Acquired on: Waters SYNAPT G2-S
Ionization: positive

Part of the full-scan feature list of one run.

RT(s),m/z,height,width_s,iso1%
797,488.872,9.3e2,17,-
797,410.848,9.1e2,17,-
797,599.850,8.6e2,25,-
797,452.832,8.4e2,25,-
797,724.783,8.2e2,20,-
797,656.792,7.5e2,17,-
797,546.823,6.9e2,25,-
797,290.075,6.8e2,44,-
797,260.897,6.5e2,25,-
797,107.967,6.0e2,28,-
797,438.856,5.8e2,45,-
797,354.893,5.8e2,20,-
797,396.872,5.2e2,25,-
797,136.088,5.2e2,250,-
797,531.860,4.3e2,32,-
797,733.557,4.2e2,32,-
797,336.838,4.0e2,17,-
797,221.163,3.5e2,101,-
797,342.865,3.3e2,25,-
800,165.114,2.7e3,20,-
800,148.087,2.2e3,72,-
800,371.162,1.0e3,25,-
809,184.885,2.5e3,16,-
809,156.890,2.1e3,16,-
809,108.962,1.9e3,24,-
809,122.965,1.8e3,21,-
809,241.884,1.5e3,16,-
809,197.917,1.3e3,13,-
809,133.064,9.0e2,23,-
817,115.980,5.1e2,33,-
817,139.964,4.0e2,51,-
817,246.863,3.7e2,51,-
817,127.980,3.6e2,51,-
820,230.890,1.1e3,33,-
820,100.933,5.6e2,31,-
820,347.819,3.3e2,55,-
820,128.952,2.8e2,39,-
820,140.971,2.1e2,36,-
825,111.969,1.5e3,36,-
825,116.976,1.1e3,32,-
825,138.961,6.3e2,28,-
825,196.410,5.3e2,23,-
825,136.462,5.1e2,24,-
825,293.854,3.0e2,52,-
825,186.958,1.8e2,47,-
828,142.967,2.8e3,39,-
828,172.977,2.2e3,36,-
828,131.951,1.6e3,51,-
828,201.888,1.4e3,47,-
828,234.862,1.1e3,28,-
828,192.922,1.1e3,36,-
828,135.993,7.7e2,52,-
828,392.814,7.0e2,31,-
828,192.931,6.5e2,36,-
828,149.958,6.5e2,36,-
828,258.886,6.1e2,49,-
828,193.930,5.5e2,36,-
828,226.395,5.3e2,23,-
828,291.864,4.9e2,28,-
828,219.929,4.2e2,47,-
828,361.820,4.2e2,20,-
828,187.406,4.1e2,24,-
828,206.949,3.9e2,55,-
828,234.943,3.7e2,32,-
828,173.870,3.5e2,39,-
828,311.835,3.2e2,24,-
828,339.831,3.0e2,59,-
828,115.939,2.8e2,43,-
828,171.942,2.4e2,31,-
832,262.858,1.9e3,39,-
832,275.888,1.4e3,43,-
832,411.757,1.1e3,44,27
832,219.898,7.9e2,51,-
832,193.933,7.5e2,44,-
832,303.883,7.1e2,39,-
832,217.860,5.3e2,44,-
832,172.409,3.8e2,20,-
832,124.977,3.4e2,67,-
832,231.960,3.3e2,23,-
832,260.863,3.1e2,44,-
832,248.908,3.0e2,20,-
832,210.409,2.9e2,20,-
832,224.909,2.6e2,44,-
832,288.864,2.4e2,20,-
832,180.425,2.1e2,24,-
832,325.837,2.0e2,28,-
837,172.862,6.1e2,32,-
837,160.965,5.5e2,44,-
837,155.958,4.2e2,39,-
837,278.342,3.7e2,36,-
837,309.082,3.3e2,24,-
837,408.853,3.3e2,28,-
837,127.967,2.4e2,31,-
837,233.881,2.3e2,39,-
837,156.968,2.3e2,44,-
837,345.824,2.2e2,24,-
840,307.861,1.6e3,67,26
840,266.915,1.0e3,24,-
840,335.859,5.0e2,21,-
840,412.758,4.0e2,24,-
